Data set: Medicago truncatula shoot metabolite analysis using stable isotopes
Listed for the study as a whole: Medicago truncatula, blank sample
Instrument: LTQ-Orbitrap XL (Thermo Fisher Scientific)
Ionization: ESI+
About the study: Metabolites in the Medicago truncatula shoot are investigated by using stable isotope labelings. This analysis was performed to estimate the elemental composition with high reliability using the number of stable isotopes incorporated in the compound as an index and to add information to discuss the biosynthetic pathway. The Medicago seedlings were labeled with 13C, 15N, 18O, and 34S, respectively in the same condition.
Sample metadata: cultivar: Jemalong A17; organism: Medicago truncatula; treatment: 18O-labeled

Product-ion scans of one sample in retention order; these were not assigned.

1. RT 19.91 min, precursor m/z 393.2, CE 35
main peaks (25-100%) at m/z 211.1	230.1	231.0.
other peaks (0-25%) at m/z 135.2	139.1	147.1	149.0	150.1	167.1	185.0	187.1	191.2	209.1	210.0	229.0	248.9	279.0	347.0	372.2	373.3	374.2	375.3.

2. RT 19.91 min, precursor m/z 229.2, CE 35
main peaks (25-100%) at m/z 211.1.
other peaks (0-25%) at m/z 103.1	107.0	108.0	113.1	133.2	135.2	173.1	179.2	183.1	185.0	186.1	187.1	188.0	189.1	193.1	201.0	207.1	208.3	209.2	212.2	216.9.

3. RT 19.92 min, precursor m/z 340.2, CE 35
main peaks (25-100%) at m/z 304.9.
other peaks (0-25%) at m/z 104.9	127.0	231.0	248.9	287.0.

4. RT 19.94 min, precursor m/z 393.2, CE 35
main peaks (25-100%) at m/z 211.1	229.0	230.1	231.1	346.9.
other peaks (0-25%) at m/z 135.0	139.2	149.0	150.1	167.1	185.1	191.3	209.0	210.4	278.9	280.0	330.3	371.4	372.4	373.2	374.4	375.3.

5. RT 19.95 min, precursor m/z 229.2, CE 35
main peaks (25-100%) at m/z 211.1.
other peaks (0-25%) at m/z 107.1	108.1	113.1	121.1	133.1	147.1	169.1	173.1	183.2	185.2	186.2	187.1	188.0	189.1	193.1	194.9	201.1	207.1	208.4	209.2	212.1.

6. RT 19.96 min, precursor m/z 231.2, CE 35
main peaks (25-100%) at m/z 127.0	211.2	213.1.
other peaks (0-25%) at m/z 69.0	81.1	99.0	105.0	107.0	109.0	133.1	149.1	173.2	186.2	187.1	188.2	190.1	191.2	203.2	210.3	214.1	216.2	221.3.

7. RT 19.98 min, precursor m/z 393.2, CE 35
main peaks (25-100%) at m/z 346.9.
other peaks (0-25%) at m/z 149.1	150.1	167.2	185.1	211.2	230.5	231.2	247.1	249.1	279.4	327.2	349.2	361.3	364.9	373.2	374.3	375.1	376.3	377.4	382.9	383.6.

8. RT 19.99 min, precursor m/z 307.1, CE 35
main peaks (25-100%) at m/z 261.1	289.1.
other peaks (0-25%) at m/z 175.1	203.1	245.2.

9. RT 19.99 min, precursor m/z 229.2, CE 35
main peaks (25-100%) at m/z 183.1	211.2.
other peaks (0-25%) at m/z 107.1	108.1	113.0	147.2	157.2	185.1	186.2	187.1	188.0	189.3	193.2	195.0	201.0	207.1	208.2	209.1	212.2	217.1	218.9	220.0.

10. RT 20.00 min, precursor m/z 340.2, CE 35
main peaks (25-100%) at m/z 304.9.
other peaks (0-25%) at m/z 105.1	127.0	231.0	248.9	266.1	286.5	287.2	322.3	323.1.

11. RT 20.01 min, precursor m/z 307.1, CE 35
main peaks (25-100%) at m/z 261.1	289.1.
other peaks (0-25%) at m/z 175.2	203.3	245.2.

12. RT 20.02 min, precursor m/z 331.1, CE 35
main peaks (25-100%) at m/z 287.2.
other peaks (0-25%) at m/z 313.2.

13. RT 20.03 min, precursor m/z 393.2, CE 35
main peaks (25-100%) at m/z 247.1	347.0.
other peaks (0-25%) at m/z 149.1	150.2	211.1	229.0	231.2	249.1	261.3	280.1	285.2	349.3	361.1	363.4	364.6	372.3	373.3	374.5	375.3	376.5	383.2	384.0.

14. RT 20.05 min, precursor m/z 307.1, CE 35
main peaks (25-100%) at m/z 261.1	289.1.
other peaks (0-25%) at m/z 175.1	203.3	245.2.

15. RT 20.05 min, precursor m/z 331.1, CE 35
main peaks (25-100%) at m/z 287.2.
other peaks (0-25%) at m/z 269.1	313.2.

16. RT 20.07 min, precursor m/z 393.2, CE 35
main peaks (25-100%) at m/z 211.3	247.1	261.2	347.0	373.2	375.2.
other peaks (0-25%) at m/z 149.0	150.1	167.1	229.2	230.5	231.1	279.2	280.0	349.3	361.1	364.6	372.2	374.3	376.4	382.7	383.5.

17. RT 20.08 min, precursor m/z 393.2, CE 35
main peaks (25-100%) at m/z 149.0	211.1	230.9	247.1	261.2	347.0	361.1	372.2	373.1	375.3.
other peaks (0-25%) at m/z 150.2	167.2	229.1	279.0	280.1	332.8	349.2	364.8	374.6	376.2	383.2	383.9.

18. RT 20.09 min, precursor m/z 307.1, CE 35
main peaks (25-100%) at m/z 289.1.
other peaks (0-25%) at m/z 175.2	203.2	245.2	261.1.

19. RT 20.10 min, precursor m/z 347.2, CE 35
main peaks (25-100%) at m/z 185.2	291.2.
other peaks (0-25%) at m/z 137.0	206.2	208.2	215.0	224.2	225.1	245.2	259.3	265.3	285.1	301.1	302.6	303.3	315.2	327.3	328.5	329.2	330.3	338.1.

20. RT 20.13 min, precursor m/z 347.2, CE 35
main peaks (25-100%) at m/z 185.2	291.2.
other peaks (0-25%) at m/z 206.2	224.2	225.2	243.1	245.1	261.2	273.3	285.1	301.1	303.2	304.4	305.1	315.3	318.7	327.2	328.6	329.3	331.2	336.9	338.1.

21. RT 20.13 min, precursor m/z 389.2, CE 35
main peaks (25-100%) at m/z 227.2	345.3	357.3	371.2	372.3.
other peaks (0-25%) at m/z 207.1	209.2	213.2	221.1	226.6	255.1	303.3	318.4	341.0	342.9	344.1	369.1	370.5	373.4	378.6	379.7	380.8.

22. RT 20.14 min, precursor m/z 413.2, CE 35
main peaks (25-100%) at m/z 301.3	367.1	381.3	393.2	394.5	395.2.
other peaks (0-25%) at m/z 144.1	171.0	185.1	205.1	251.1	321.3	331.5	349.2	368.0	369.2	382.5	384.9	396.2	397.4	403.6	404.4.

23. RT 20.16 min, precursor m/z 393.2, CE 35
main peaks (25-100%) at m/z 149.0	150.1	211.2	231.2	247.0	347.0	361.2	372.5	373.3	374.3	375.2	383.5.
other peaks (0-25%) at m/z 261.3	331.3	333.1	348.3	349.3	364.5	376.5	377.4	382.6	384.5.

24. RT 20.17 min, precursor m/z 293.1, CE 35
main peaks (25-100%) at m/z 273.1.
other peaks (0-25%) at m/z 217.0	245.2	247.2	275.2.

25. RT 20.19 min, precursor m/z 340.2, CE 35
main peaks (25-100%) at m/z 249.0	322.8.
other peaks (0-25%) at m/z 145.0	231.0	304.9	307.2	321.3	322.2	330.0.

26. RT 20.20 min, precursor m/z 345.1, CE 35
main peaks (25-100%) at m/z 241.2	271.2	301.2.
other peaks (0-25%) at m/z 127.1	167.1	227.1	229.2	259.3	264.6	282.6	283.3	289.2	299.1	320.9	324.4	325.3	326.2	327.2	328.3	329.3	335.6	336.3.

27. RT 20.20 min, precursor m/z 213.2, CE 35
main peaks (25-100%) at m/z 111.1	153.1	157.0	169.1	193.2.
other peaks (0-25%) at m/z 85.0	88.1	99.0	109.1	113.1	121.1	125.1	127.0	133.1	137.1	149.2	163.2	167.1	171.1	173.2	179.1	195.0.

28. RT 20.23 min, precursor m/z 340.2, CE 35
main peaks (25-100%) at m/z 249.0	322.8.
other peaks (0-25%) at m/z 145.1	231.1	307.2	308.2	321.2.

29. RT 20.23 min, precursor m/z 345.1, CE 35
main peaks (25-100%) at m/z 241.1	259.2	271.1	301.2.
other peaks (0-25%) at m/z 127.0	167.2	227.1	229.1	283.1	309.3	324.3	325.3	326.4	327.2	328.5	334.8	336.1.

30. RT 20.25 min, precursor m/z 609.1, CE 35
main peaks (25-100%) at m/z 257.1.
other peaks (0-25%) at m/z 255.2	256.5	433.1.

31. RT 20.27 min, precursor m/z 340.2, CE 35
main peaks (25-100%) at m/z 249.0	322.9.
other peaks (0-25%) at m/z 145.0	231.1	250.0	307.2	309.3	321.1	322.2.

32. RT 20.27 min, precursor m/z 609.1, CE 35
main peaks (25-100%) at m/z 257.1.
other peaks (0-25%) at m/z 255.2	433.2.

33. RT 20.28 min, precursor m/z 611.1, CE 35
main peaks (25-100%) at m/z 257.1.
other peaks (0-25%) at m/z 255.2	258.2	259.2	433.1	434.2	435.2.

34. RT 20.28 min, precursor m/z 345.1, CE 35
main peaks (25-100%) at m/z 241.1	301.2.
other peaks (0-25%) at m/z 127.1	227.1	229.2	257.2	259.2	271.1	281.2	283.2	299.2	303.2	304.1	315.5	322.8	324.1	325.2	326.5	327.2	328.2	334.7	336.3.

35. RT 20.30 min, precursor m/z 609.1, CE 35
main peaks (25-100%) at m/z 255.1	257.2.
other peaks (0-25%) at m/z 256.2	258.3	431.1	433.2	434.3.

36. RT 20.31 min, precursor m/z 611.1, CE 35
main peaks (25-100%) at m/z 257.1.
other peaks (0-25%) at m/z 255.1	258.2	259.2	433.2	434.3	435.2.

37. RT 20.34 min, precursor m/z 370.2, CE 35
main peaks (25-100%) at m/z 335.2	352.8.
other peaks (0-25%) at m/z 159.1	177.1	233.2	350.3	351.2	352.2	361.1.

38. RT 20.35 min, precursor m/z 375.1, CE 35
main peaks (25-100%) at m/z 199.1.
other peaks (0-25%) at m/z 163.0	241.1	271.3	285.3	286.4	287.3	291.3	295.3	299.2	313.4	317.4	329.1	339.3	343.2	355.3	356.5	357.3	358.2	365.3	366.1.

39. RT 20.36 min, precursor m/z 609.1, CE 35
main peaks (25-100%) at m/z 257.1.
other peaks (0-25%) at m/z 255.2	433.3	591.3.

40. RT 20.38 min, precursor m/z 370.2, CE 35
main peaks (25-100%) at m/z 335.1	352.7.
other peaks (0-25%) at m/z 177.1	233.1	325.1	350.2	351.4	352.0	361.2.

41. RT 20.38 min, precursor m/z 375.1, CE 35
main peaks (25-100%) at m/z 199.1	357.2.
other peaks (0-25%) at m/z 163.1	211.3	213.2	241.1	271.3	285.0	286.1	295.3	299.3	329.1	331.2	338.3	339.2	343.2	355.4	356.5	358.2	359.0	365.3	366.0.

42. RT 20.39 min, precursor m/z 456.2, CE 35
main peaks (25-100%) at m/z 315.2	428.3	439.2.
other peaks (0-25%) at m/z 410.2	411.3	438.1.

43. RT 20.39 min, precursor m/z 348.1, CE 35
main peaks (25-100%) at m/z 243.0.
other peaks (0-25%) at m/z 144.1	260.8	330.2.

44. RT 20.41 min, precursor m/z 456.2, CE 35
main peaks (25-100%) at m/z 315.2	428.3	439.2.
other peaks (0-25%) at m/z 410.1	411.3	438.1.

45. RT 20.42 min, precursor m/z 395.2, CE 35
main peaks (25-100%) at m/z 249.1	289.1	349.2	363.3	377.0.
other peaks (0-25%) at m/z 128.9	146.1	147.1	187.1	231.0	305.1	306.2	341.0	348.3	351.3	358.3	359.1	362.2	374.3	375.2	376.2	386.1.

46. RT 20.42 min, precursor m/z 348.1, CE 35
main peaks (25-100%) at m/z 243.0.
other peaks (0-25%) at m/z 144.1	193.2	260.7	285.3	327.7	330.3	339.1.

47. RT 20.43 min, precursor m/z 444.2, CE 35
main peaks (25-100%) at m/z 264.9	309.0	367.2	423.8	426.3	427.0	435.5.
other peaks (0-25%) at m/z 196.2	255.2	272.6	282.3	323.1	381.2	397.6	398.5	403.7	408.3	412.1	422.5	428.2	434.7	436.1.

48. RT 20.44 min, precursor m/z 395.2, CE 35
main peaks (25-100%) at m/z 249.0	376.8.
other peaks (0-25%) at m/z 128.9	148.2	231.0	232.1	266.8	289.2	305.2	307.1	341.1	348.2	349.2	350.2	351.2	358.3	359.0	363.3	374.2	375.2	376.0	378.2.

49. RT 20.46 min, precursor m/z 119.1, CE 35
main peaks (25-100%) at m/z 62.9	101.0	102.0.
other peaks (0-25%) at m/z 60.0	69.0	72.0	73.1	75.1	90.1	91.1	98.4	107.4	110.0	116.2	118.7.

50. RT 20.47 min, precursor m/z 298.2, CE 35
main peaks (25-100%) at m/z 280.8.
other peaks (0-25%) at m/z 119.0	237.4	238.2	254.3	255.3	256.4	278.4	279.5	280.1	281.9	287.9	289.0	289.6.

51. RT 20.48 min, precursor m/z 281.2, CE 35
main peaks (25-100%) at m/z 119.0.
other peaks (0-25%) at m/z 134.1	262.1	263.2.

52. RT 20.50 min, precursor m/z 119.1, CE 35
main peaks (25-100%) at m/z 63.0.
other peaks (0-25%) at m/z 60.0	69.1	72.1	73.0	75.0	90.0	91.1	98.5	100.9	102.0	107.2	110.0.

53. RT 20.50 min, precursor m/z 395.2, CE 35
main peaks (25-100%) at m/z 289.1	351.2.
other peaks (0-25%) at m/z 245.1	249.0	349.2	350.2	359.0	376.6	377.2.

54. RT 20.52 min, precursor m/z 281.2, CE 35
main peaks (25-100%) at m/z 119.0.
other peaks (0-25%) at m/z 134.2	262.2.

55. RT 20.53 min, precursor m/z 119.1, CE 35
main peaks (25-100%) at m/z 63.0.
other peaks (0-25%) at m/z 73.0	75.0	90.0	91.1	98.4	101.0	102.1	107.4	108.1	109.8.

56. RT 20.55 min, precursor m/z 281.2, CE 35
main peaks (25-100%) at m/z 119.0.
other peaks (0-25%) at m/z 134.2	263.2.

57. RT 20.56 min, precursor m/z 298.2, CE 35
main peaks (25-100%) at m/z 280.9.
other peaks (0-25%) at m/z 119.0	255.2	270.2	279.4	280.2	283.3	288.4	289.3	298.4.

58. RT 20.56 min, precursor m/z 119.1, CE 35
main peaks (25-100%) at m/z 62.9	101.0	102.0.
other peaks (0-25%) at m/z 60.0	69.1	72.1	73.0	75.1	77.1	90.0	91.1	98.3	99.1	106.8	107.4	108.1	109.9	119.0.

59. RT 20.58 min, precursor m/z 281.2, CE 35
main peaks (25-100%) at m/z 119.0.
other peaks (0-25%) at m/z 134.1	211.3	236.3	260.3	262.2	263.2	264.2.

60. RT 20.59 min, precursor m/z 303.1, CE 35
main peaks (25-100%) at m/z 141.1	185.1	240.8	257.2	258.2	271.0	273.3	285.3	292.8	294.0.
other peaks (0-25%) at m/z 149.1	242.2	243.2	247.1	267.4	275.2	280.5	283.0	284.6	287.4	288.4	296.2.
